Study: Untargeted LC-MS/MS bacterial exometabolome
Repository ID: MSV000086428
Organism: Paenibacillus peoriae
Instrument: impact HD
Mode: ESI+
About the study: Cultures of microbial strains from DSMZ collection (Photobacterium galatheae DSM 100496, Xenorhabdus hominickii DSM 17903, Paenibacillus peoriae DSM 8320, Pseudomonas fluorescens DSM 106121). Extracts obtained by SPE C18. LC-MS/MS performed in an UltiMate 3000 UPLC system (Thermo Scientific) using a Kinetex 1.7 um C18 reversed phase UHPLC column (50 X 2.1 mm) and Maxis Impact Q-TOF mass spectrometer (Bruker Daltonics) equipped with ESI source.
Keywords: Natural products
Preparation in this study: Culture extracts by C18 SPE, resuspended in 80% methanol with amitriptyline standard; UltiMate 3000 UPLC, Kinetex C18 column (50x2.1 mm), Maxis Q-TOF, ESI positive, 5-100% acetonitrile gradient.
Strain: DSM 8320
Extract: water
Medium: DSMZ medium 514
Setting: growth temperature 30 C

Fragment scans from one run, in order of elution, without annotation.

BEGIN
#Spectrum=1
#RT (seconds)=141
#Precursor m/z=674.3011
# mass/charge  rel_int
70.013  19
127.049  28
155.048  68
171.046  30
189.058  31
199.082  20
227.079  56
242.092  21
260.103  35
274.085  29
284.107  88
286.119  20
302.154  20
318.115  52
341.133  30
401.195  82
458.218  100
459.219  20
486.253  20
500.197  25
503.209  21
674.303  73
END

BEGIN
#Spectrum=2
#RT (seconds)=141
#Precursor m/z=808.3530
# mass/charge  rel_int
189.057  19
215.114  23
226.095  13
266.095  21
318.115  37
333.142  39
339.151  16
373.161  100
374.163  16
379.151  32
408.177  20
436.174  77
437.176  19
533.232  37
543.238  41
604.275  50
605.272  18
640.295  72
641.292  21
661.288  13
790.330  14
808.354  21
END

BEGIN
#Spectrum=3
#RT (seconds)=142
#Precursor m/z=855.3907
# mass/charge  rel_int
155.047  9
226.095  9
283.122  7
288.101  40
318.115  11
343.148  9
345.127  40
483.255  8
511.248  27
512.249  7
513.227  50
514.228  15
540.273  7
550.259  8
568.271  43
569.272  13
570.251  60
571.254  16
669.322  21
670.324  7
837.379  7
855.390  100
END

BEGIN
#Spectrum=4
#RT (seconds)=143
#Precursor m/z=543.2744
# mass/charge  rel_int
70.014  18
86.049  10
115.045  18
143.083  15
155.049  12
171.046  19
187.079  18
189.058  11
198.096  24
226.095  55
227.080  8
227.096  10
229.130  14
241.059  11
244.107  15
258.087  35
259.073  26
276.100  27
356.133  22
373.160  100
374.161  15
415.151  13
END

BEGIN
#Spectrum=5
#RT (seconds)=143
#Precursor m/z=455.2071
# mass/charge  rel_int
70.013  30
83.997  7
86.013  7
86.048  6
102.011  6
116.029  13
129.063  6
143.045  8
143.084  6
155.047  5
167.050  12
169.101  8
171.045  15
173.062  29
185.137  7
195.048  8
213.062  11
215.114  100
216.117  15
245.091  82
246.096  8
286.123  27
END

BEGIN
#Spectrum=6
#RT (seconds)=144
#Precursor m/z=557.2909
# mass/charge  rel_int
70.014  6
72.029  5
127.048  20
129.064  18
148.025  3
155.048  32
156.052  3
157.064  19
158.066  2
215.113  2
227.078  3
245.092  100
246.095  12
256.145  4
284.107  5
285.092  3
302.118  60
303.121  12
313.173  4
401.194  14
402.198  4
557.288  4
END

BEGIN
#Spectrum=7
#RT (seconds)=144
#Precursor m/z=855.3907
# mass/charge  rel_int
155.047  11
187.042  6
226.095  12
288.102  32
343.146  10
345.128  28
412.175  6
483.255  10
493.237  6
511.247  26
513.227  54
514.229  13
540.272  10
550.259  9
568.268  35
569.274  11
570.250  59
571.254  18
669.322  20
670.329  5
853.413  8
855.391  100
END

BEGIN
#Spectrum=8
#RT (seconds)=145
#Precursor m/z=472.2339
# mass/charge  rel_int
70.013  30
86.011  15
86.049  40
127.049  15
129.029  11
129.064  16
132.066  10
143.083  21
155.048  38
156.047  10
187.078  19
189.058  63
201.094  14
205.055  9
215.080  9
215.113  10
217.057  8
229.132  8
244.107  13
268.108  8
302.118  100
303.122  23
END

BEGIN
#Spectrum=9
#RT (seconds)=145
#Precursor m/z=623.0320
# mass/charge  rel_int
171.045  6
286.121  5
331.941  8
351.949  7
393.961  14
413.969  10
415.965  11
455.979  14
456.203  4
457.978  4
475.989  17
477.984  31
540.004  80
541.005  7
558.015  29
559.018  4
623.032  100
END

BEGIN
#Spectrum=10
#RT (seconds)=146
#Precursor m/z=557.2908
# mass/charge  rel_int
70.014  7
72.030  5
127.048  23
129.064  18
136.040  4
148.025  3
155.048  35
156.050  3
157.063  21
201.096  4
214.095  3
227.079  3
245.092  100
246.094  13
256.145  6
284.107  6
285.092  2
302.118  62
303.121  11
313.172  5
401.195  15
557.291  4
END

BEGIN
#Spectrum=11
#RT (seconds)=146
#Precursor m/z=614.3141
# mass/charge  rel_int
70.014  8
127.048  22
129.064  21
155.048  43
157.064  18
187.043  14
199.081  11
205.055  8
227.079  24
256.108  9
256.144  8
284.107  35
302.119  100
303.121  15
313.171  8
341.134  7
359.145  62
360.147  12
383.181  6
458.220  23
459.219  8
614.317  14
END

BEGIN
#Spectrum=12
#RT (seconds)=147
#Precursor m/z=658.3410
# mass/charge  rel_int
86.012  7
155.048  10
171.045  22
171.083  9
172.050  7
189.059  7
189.094  9
242.092  30
300.103  7
300.136  6
313.171  5
318.113  7
325.134  8
332.130  6
357.167  15
359.180  100
360.182  20
470.226  6
488.232  6
501.227  9
541.258  11
658.342  23
END

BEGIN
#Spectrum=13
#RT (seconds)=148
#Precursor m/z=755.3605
# mass/charge  rel_int
86.013  3
127.048  3
155.048  7
171.045  19
187.079  4
268.110  8
300.102  4
318.114  15
325.136  3
381.165  4
397.159  3
410.232  5
415.174  79
416.178  18
417.178  3
438.191  4
438.226  5
472.199  9
585.251  100
586.253  31
587.257  6
755.363  15
END

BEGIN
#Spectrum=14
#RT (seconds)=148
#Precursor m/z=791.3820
# mass/charge  rel_int
187.080  22
187.115  70
215.113  81
217.057  32
229.094  27
244.072  28
262.083  39
316.136  36
316.169  21
361.161  16
399.179  19
413.196  29
417.188  18
431.206  100
432.207  20
445.186  30
502.282  42
512.266  36
530.278  57
577.247  26
659.324  34
791.383  68
END

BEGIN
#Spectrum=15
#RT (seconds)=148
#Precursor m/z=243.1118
# mass/charge  rel_int
70.015  2
83.996  100
84.033  4
85.000  2
86.049  70
87.052  5
98.931  18
100.963  2
109.021  2
116.946  13
118.975  2
129.068  2
132.065  23
134.961  6
138.977  2
139.964  2
152.971  4
156.992  2
160.997  2
185.964  3
197.100  7
200.991  5
END

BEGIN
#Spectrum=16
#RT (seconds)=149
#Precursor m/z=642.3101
# mass/charge  rel_int
143.045  4
155.048  11
159.043  7
171.045  23
183.120  12
187.043  5
187.078  5
211.118  11
268.111  14
268.146  6
286.159  45
287.160  8
288.103  5
343.183  13
353.206  21
354.208  5
373.197  4
381.201  15
456.239  100
457.241  24
458.243  5
642.308  4
END

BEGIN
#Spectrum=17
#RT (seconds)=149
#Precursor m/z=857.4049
# mass/charge  rel_int
171.046  4
242.088  2
286.121  9
331.148  18
332.156  2
337.135  4
355.146  6
357.167  3
388.172  3
399.214  2
412.169  3
430.187  2
470.216  2
483.214  4
501.225  100
502.228  21
503.230  4
572.264  7
585.251  3
629.289  3
855.398  3
857.407  19
END

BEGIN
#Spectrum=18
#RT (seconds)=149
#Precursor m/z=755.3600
# mass/charge  rel_int
86.013  4
155.048  8
171.045  24
187.079  11
244.107  5
268.109  10
300.102  9
318.114  15
325.135  4
381.165  4
397.163  6
410.229  6
415.174  83
416.177  20
436.175  5
438.227  5
472.197  9
565.224  4
585.250  100
586.254  34
587.255  6
755.363  15
END

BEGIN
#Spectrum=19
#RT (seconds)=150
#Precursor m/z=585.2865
# mass/charge  rel_int
70.013  4
86.013  3
127.047  4
141.030  2
143.046  4
155.048  11
159.043  5
171.045  17
183.120  2
187.043  4
189.058  3
229.131  94
230.134  12
268.109  6
286.122  5
286.159  25
287.161  6
353.206  5
381.203  2
399.214  100
400.218  23
401.219  3
END

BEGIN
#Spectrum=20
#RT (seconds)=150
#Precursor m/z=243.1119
# mass/charge  rel_int
83.996  100
84.032  7
86.048  66
98.930  72
107.045  6
110.028  5
116.946  21
118.979  6
119.023  5
120.937  5
129.064  5
132.064  12
134.958  24
136.992  8
138.979  5
139.965  7
152.973  12
176.992  5
185.965  7
197.102  10
END

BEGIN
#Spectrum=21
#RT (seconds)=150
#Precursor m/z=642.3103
# mass/charge  rel_int
70.014  6
86.014  6
127.048  6
155.048  11
159.043  6
171.045  26
183.120  12
187.043  7
187.079  6
211.118  12
229.131  8
268.109  16
268.145  9
286.158  53
287.163  5
318.113  10
343.185  12
353.206  23
381.203  19
399.213  8
456.239  100
457.241  25
END

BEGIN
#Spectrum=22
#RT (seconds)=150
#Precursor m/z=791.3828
# mass/charge  rel_int
187.078  71
187.115  84
215.114  100
217.056  48
229.133  33
244.071  40
244.109  41
262.082  38
316.135  37
399.211  55
431.205  86
432.167  39
502.281  35
512.270  34
530.281  48
545.256  32
548.234  29
623.235  35
659.330  30
788.382  86
789.385  44
791.383  75
END

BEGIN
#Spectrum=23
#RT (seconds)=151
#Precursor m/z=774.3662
# mass/charge  rel_int
127.048  16
155.048  28
187.079  20
189.058  14
215.114  67
244.109  30
272.142  61
300.103  16
318.116  16
371.218  20
386.120  15
399.213  37
404.131  14
457.198  17
467.180  17
475.213  15
485.195  48
486.199  15
503.208  29
542.218  34
560.229  26
774.366  100
END

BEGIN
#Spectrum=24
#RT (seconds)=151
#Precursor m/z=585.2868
# mass/charge  rel_int
70.014  4
86.013  5
127.048  4
143.046  7
155.048  13
159.043  7
171.045  18
183.083  4
187.042  4
189.058  16
201.097  6
211.082  7
229.131  100
230.135  14
268.109  11
286.122  15
286.158  25
287.161  4
318.114  5
353.206  6
399.214  92
400.217  21
END

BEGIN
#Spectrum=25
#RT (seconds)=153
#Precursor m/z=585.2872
# mass/charge  rel_int
86.012  10
86.049  8
143.047  8
155.048  13
159.044  7
171.045  27
183.084  6
187.078  5
189.058  24
201.098  9
211.083  10
229.096  7
229.131  100
230.135  13
268.111  12
286.123  21
286.159  26
287.163  5
318.115  49
353.206  7
399.215  93
400.217  23
END

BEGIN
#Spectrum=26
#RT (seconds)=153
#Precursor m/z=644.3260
# mass/charge  rel_int
159.044  14
171.083  7
187.042  37
189.058  100
190.062  9
227.115  10
228.111  7
244.071  10
255.113  26
286.123  18
302.154  7
315.151  9
329.170  6
343.148  47
344.152  9
354.191  16
357.165  20
411.216  8
428.243  41
429.246  11
456.239  38
457.242  11
END

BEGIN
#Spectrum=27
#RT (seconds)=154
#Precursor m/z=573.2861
# mass/charge  rel_int
86.013  16
86.048  7
129.064  11
143.046  28
171.046  34
189.061  8
201.098  6
214.094  7
215.114  20
229.099  7
231.075  12
247.106  10
286.085  58
287.090  8
302.116  7
304.099  13
304.131  7
371.183  7
417.189  100
418.193  21
472.201  8
509.232  8
END

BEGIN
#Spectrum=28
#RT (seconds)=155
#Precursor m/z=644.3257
# mass/charge  rel_int
86.049  8
159.043  18
187.042  39
189.058  100
190.062  8
227.115  10
228.111  6
244.071  11
255.113  22
268.109  6
286.121  21
315.150  7
329.170  8
343.148  44
344.151  7
354.190  17
357.164  20
411.217  7
428.243  37
429.247  10
456.240  34
457.242  9
END

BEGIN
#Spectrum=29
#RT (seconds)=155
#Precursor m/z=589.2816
# mass/charge  rel_int
86.012  9
86.050  9
102.011  9
171.045  13
187.079  100
188.081  10
189.058  13
201.095  9
203.077  8
215.077  38
226.057  8
229.094  20
244.073  11
245.056  8
246.125  14
286.123  7
294.128  19
318.115  32
344.130  15
375.175  7
417.186  7
459.168  10
END

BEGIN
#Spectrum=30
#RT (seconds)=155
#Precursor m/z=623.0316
# mass/charge  rel_int
244.107  4
289.924  5
331.939  8
351.947  5
353.941  4
373.953  4
393.961  16
413.967  10
415.963  11
455.981  14
475.988  18
477.982  30
540.003  80
541.004  7
558.013  29
559.015  4
623.031  100
END

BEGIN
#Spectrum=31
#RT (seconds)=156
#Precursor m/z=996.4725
# mass/charge  rel_int
155.050  13
171.048  13
187.078  14
244.107  17
286.120  13
440.241  62
441.246  12
456.199  16
497.268  88
498.275  17
543.238  20
596.334  13
624.304  12
640.294  68
697.314  43
738.344  18
756.359  43
792.400  14
795.364  19
813.388  15
910.924  14
996.471  100
END

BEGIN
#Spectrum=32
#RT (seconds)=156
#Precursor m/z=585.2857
# mass/charge  rel_int
70.013  23
86.013  17
86.048  34
143.045  23
143.081  16
155.048  25
171.045  47
187.044  19
187.079  100
189.060  15
215.078  46
227.080  17
229.094  27
229.132  100
246.122  21
286.122  17
286.159  26
294.129  17
318.115  49
344.132  18
344.168  20
399.217  33
END

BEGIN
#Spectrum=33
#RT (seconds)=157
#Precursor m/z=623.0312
# mass/charge  rel_int
289.925  4
331.940  7
351.946  7
353.943  4
393.959  15
413.967  11
415.962  9
455.980  12
457.975  5
475.987  15
477.985  29
540.002  86
541.004  8
558.014  26
623.033  100
END

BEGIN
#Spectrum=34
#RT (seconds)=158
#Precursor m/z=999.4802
# mass/charge  rel_int
187.075  6
244.108  12
245.090  6
311.153  10
331.152  6
399.199  6
422.239  7
440.244  36
441.253  7
497.268  68
498.273  11
542.216  8
596.336  10
632.279  8
738.347  10
756.359  23
757.357  7
813.368  17
814.384  10
996.472  9
997.457  8
999.482  100
END

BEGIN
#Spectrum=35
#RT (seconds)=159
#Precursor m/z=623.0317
# mass/charge  rel_int
289.927  5
318.116  7
331.939  8
351.948  6
353.943  5
373.957  4
393.960  18
413.966  10
415.964  11
455.980  11
457.978  4
475.987  14
477.982  32
540.003  84
541.006  7
558.015  30
623.032  100
END

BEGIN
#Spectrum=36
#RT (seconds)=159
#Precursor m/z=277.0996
# mass/charge  rel_int
83.996  15
84.999  2
98.930  12
103.012  5
116.946  5
117.029  2
118.024  2
120.040  100
121.044  7
130.026  2
131.010  5
134.960  6
149.026  3
152.975  2
166.054  12
167.058  2
176.973  1
186.061  4
194.097  1
194.990  3
212.986  2
231.090  3
END

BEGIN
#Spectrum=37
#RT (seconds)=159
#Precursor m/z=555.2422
# mass/charge  rel_int
70.014  9
86.048  5
120.041  21
129.063  2
136.039  33
137.042  2
143.083  5
148.025  3
155.046  3
166.051  4
183.119  4
189.056  5
215.112  3
229.137  3
231.089  3
244.106  9
245.091  100
246.097  14
277.099  3
283.126  14
311.127  4
385.200  3
END

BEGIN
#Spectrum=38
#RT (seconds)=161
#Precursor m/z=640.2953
# mass/charge  rel_int
70.014  12
159.044  21
171.045  36
187.042  12
187.079  34
263.122  13
268.109  26
311.158  12
318.115  74
339.153  27
357.165  41
396.176  25
415.173  90
416.177  18
472.202  14
481.271  20
509.270  32
510.268  12
525.226  14
585.249  100
586.256  32
587.254  13
END

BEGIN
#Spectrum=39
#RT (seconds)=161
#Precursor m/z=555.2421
# mass/charge  rel_int
70.013  8
86.048  9
120.041  16
127.048  6
132.065  5
136.039  27
155.047  8
171.121  5
189.058  7
193.068  4
211.116  5
215.112  9
229.132  5
235.085  9
243.111  4
244.109  5
245.092  100
246.093  13
256.145  6
283.126  14
284.133  5
311.122  4
END

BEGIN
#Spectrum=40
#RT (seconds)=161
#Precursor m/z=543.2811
# mass/charge  rel_int
86.048  100
129.063  70
143.084  22
156.045  25
157.063  62
159.054  36
171.046  31
187.040  25
189.058  79
197.138  26
201.094  27
214.089  23
225.135  49
229.130  41
241.095  35
245.092  50
270.160  25
300.103  27
313.172  42
331.143  33
337.089  72
398.264  22
END

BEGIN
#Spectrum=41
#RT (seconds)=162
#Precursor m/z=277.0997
# mass/charge  rel_int
83.997  32
84.033  15
86.012  6
86.048  6
91.009  9
98.930  59
116.946  42
120.041  100
121.045  19
131.012  7
134.961  14
148.990  11
149.024  7
150.934  7
152.972  21
157.979  6
166.054  25
175.991  9
176.961  7
186.060  6
194.994  8
204.066  5
END

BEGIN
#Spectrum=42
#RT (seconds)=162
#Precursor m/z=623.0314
# mass/charge  rel_int
264.124  4
331.940  8
351.948  6
353.943  4
393.962  17
413.968  11
415.963  15
434.201  4
455.981  14
457.977  5
475.987  19
477.983  34
540.003  84
541.008  10
558.015  30
623.032  100
END

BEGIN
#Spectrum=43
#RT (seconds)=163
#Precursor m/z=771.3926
# mass/charge  rel_int
159.043  3
159.080  5
171.046  4
187.043  5
187.077  4
189.060  5
229.131  34
230.132  4
244.107  6
286.159  11
300.100  5
318.117  2
345.163  2
373.163  5
381.201  3
399.214  100
400.220  20
401.218  3
543.241  4
584.296  2
585.287  4
771.396  22
END

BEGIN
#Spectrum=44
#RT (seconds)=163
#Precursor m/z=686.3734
# mass/charge  rel_int
86.013  9
143.045  8
169.101  7
171.046  23
171.118  13
197.101  14
199.116  14
213.062  9
229.131  22
242.090  15
256.146  54
257.151  7
318.115  100
319.119  16
326.158  11
341.241  16
359.181  53
369.238  8
399.216  26
496.235  9
684.354  9
686.379  10
END

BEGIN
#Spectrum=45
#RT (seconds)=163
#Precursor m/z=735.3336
# mass/charge  rel_int
86.014  5
171.045  14
177.070  3
188.076  3
242.092  21
243.096  4
272.103  3
290.119  7
299.118  4
357.129  24
358.130  4
361.163  7
414.151  8
418.194  7
419.203  3
432.166  4
446.197  9
513.228  9
531.237  100
532.241  26
533.241  5
735.332  11
END

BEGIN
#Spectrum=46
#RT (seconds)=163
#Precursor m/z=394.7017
# mass/charge  rel_int
70.012  17
83.996  45
86.049  71
102.011  55
110.029  14
112.044  25
130.010  18
132.064  73
136.039  15
167.059  14
195.061  15
197.101  57
199.080  20
226.095  13
235.087  16
241.106  60
243.113  43
258.137  20
269.104  36
286.131  74
354.200  26
371.228  100
END

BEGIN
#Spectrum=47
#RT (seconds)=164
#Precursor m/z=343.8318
# mass/charge  rel_int
70.014  25
84.033  21
102.012  6
104.991  7
110.029  100
115.043  6
120.041  23
129.064  23
130.048  16
147.077  22
163.042  24
167.085  9
175.074  7
184.080  11
217.107  16
240.106  9
244.143  35
245.149  7
266.144  16
288.135  9
296.147  8
341.168  9
END

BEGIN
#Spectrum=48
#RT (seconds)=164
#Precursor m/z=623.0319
# mass/charge  rel_int
289.925  5
331.940  9
351.947  7
393.961  18
395.955  4
413.968  14
415.963  13
455.980  17
457.975  6
475.987  18
477.984  33
478.980  5
540.004  98
541.006  10
558.014  33
559.019  4
623.032  100
END

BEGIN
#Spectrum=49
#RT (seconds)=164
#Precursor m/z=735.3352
# mass/charge  rel_int
86.012  5
120.042  5
171.044  11
177.073  7
188.073  6
213.059  4
214.095  4
242.092  30
290.118  8
357.127  24
358.131  6
361.158  7
414.154  7
418.196  7
432.162  4
446.194  10
485.232  3
513.226  13
531.238  100
532.240  31
533.242  5
735.332  10
END

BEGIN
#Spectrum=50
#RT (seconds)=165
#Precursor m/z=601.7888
# mass/charge  rel_int
86.013  17
141.029  14
143.047  15
159.042  41
171.045  21
187.043  21
189.059  6
201.099  6
244.144  18
286.086  42
287.091  7
300.102  20
301.174  6
318.115  11
371.180  12
414.226  63
415.225  10
431.205  20
508.752  100
509.254  57
509.753  19
575.281  7
END

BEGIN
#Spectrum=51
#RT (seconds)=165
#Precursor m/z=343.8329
# mass/charge  rel_int
70.012  19
83.997  9
84.032  25
86.049  11
104.992  15
110.029  100
120.040  16
129.064  38
130.049  11
147.077  28
163.042  25
184.078  10
217.107  19
229.130  10
240.103  16
244.144  54
249.115  8
266.146  17
274.135  9
288.134  11
313.174  9
341.171  22
END

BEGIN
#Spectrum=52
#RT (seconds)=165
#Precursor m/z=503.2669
# mass/charge  rel_int
83.997  9
86.048  47
102.010  28
110.029  11
120.041  18
129.064  9
132.064  41
155.047  9
157.064  10
159.058  22
169.100  12
197.102  31
201.095  10
213.062  16
215.114  76
231.075  26
243.113  100
244.118  22
254.131  13
259.072  14
270.092  10
372.170  25
END

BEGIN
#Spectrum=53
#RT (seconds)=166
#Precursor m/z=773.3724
# mass/charge  rel_int
86.048  22
189.058  70
241.096  21
258.124  25
286.122  28
300.139  27
341.098  17
399.215  21
415.175  23
426.191  15
444.204  22
454.186  24
472.198  68
473.201  16
483.240  21
539.282  17
557.290  72
558.294  25
567.274  17
585.287  100
586.291  31
773.376  20
END

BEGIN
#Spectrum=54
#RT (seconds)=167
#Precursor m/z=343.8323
# mass/charge  rel_int
70.013  35
84.033  23
104.989  10
110.030  100
111.033  8
120.040  13
129.064  19
130.048  15
147.079  16
155.065  9
163.043  26
217.109  19
226.130  10
229.126  11
240.109  18
244.144  41
245.145  7
248.128  9
266.143  13
274.137  7
288.131  7
341.169  14
END

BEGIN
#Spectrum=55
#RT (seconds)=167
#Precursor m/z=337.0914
# mass/charge  rel_int
70.014  17
84.031  16
92.996  7
110.029  100
120.040  30
121.044  7
123.016  8
129.065  29
130.050  12
147.078  23
167.057  8
168.083  10
195.084  8
217.107  7
221.115  8
231.095  7
244.143  37
248.127  12
266.140  8
274.955  7
292.968  9
337.093  16
END

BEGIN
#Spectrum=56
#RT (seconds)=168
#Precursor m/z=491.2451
# mass/charge  rel_int
70.013  13
72.030  5
83.998  1
86.049  1
102.011  4
120.041  4
126.051  4
136.039  2
166.055  7
167.058  1
172.049  2
181.067  5
182.054  2
197.099  1
201.097  18
202.099  2
209.067  4
217.105  2
229.094  8
263.119  100
264.123  16
265.127  2
END

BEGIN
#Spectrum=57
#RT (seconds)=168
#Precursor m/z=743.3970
# mass/charge  rel_int
129.064  4
157.064  8
171.046  10
197.138  5
205.057  4
225.136  6
256.144  9
285.173  4
299.190  10
300.103  4
313.172  37
314.176  6
318.114  100
319.119  14
324.215  6
327.189  21
398.267  26
399.269  6
426.263  25
427.263  4
431.203  4
743.391  7
END

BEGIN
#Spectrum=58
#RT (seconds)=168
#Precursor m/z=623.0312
# mass/charge  rel_int
291.922  4
331.939  7
351.946  5
393.960  16
413.968  11
415.963  11
455.981  16
475.987  17
477.984  30
540.003  87
541.008  9
558.014  31
623.032  100
END

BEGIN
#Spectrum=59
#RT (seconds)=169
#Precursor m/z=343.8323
# mass/charge  rel_int
70.014  19
83.998  9
84.032  36
104.991  10
110.029  100
120.042  25
129.064  27
130.048  17
147.078  23
163.043  10
164.045  7
184.082  9
217.110  17
226.105  15
229.131  9
240.106  16
244.143  36
248.130  8
266.140  16
274.134  12
288.133  12
341.170  18
END

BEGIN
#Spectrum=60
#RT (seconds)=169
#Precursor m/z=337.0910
# mass/charge  rel_int
70.013  21
83.012  7
83.996  7
84.033  12
95.015  8
98.933  6
102.010  12
110.029  100
120.039  31
129.064  27
139.083  6
147.078  26
149.077  6
155.058  11
182.081  6
184.080  7
217.116  6
226.132  6
244.144  34
266.140  11
292.972  10
337.093  10
END

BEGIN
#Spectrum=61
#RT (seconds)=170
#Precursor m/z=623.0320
# mass/charge  rel_int
289.925  4
290.910  4
331.938  8
351.947  5
393.962  16
413.967  10
415.964  11
455.980  11
457.977  5
475.989  16
477.984  28
540.003  87
541.007  8
558.014  27
623.032  100
END

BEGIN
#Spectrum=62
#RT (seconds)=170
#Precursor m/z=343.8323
# mass/charge  rel_int
70.013  31
83.996  16
84.033  16
104.990  10
110.029  100
115.046  9
120.041  19
129.063  24
130.048  16
147.079  18
155.065  8
163.045  20
197.101  32
217.108  19
226.129  12
240.103  23
244.143  42
262.081  10
266.141  14
274.134  15
288.134  16
341.165  18
END

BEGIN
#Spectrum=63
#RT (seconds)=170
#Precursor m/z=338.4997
# mass/charge  rel_int
70.013  32
84.032  23
110.029  100
116.030  18
120.040  15
129.065  31
130.048  14
147.077  43
148.078  8
155.061  13
182.081  8
184.080  11
197.102  27
217.109  20
226.107  9
226.133  12
240.110  11
244.143  60
245.146  14
266.141  13
292.966  10
313.169  11
END
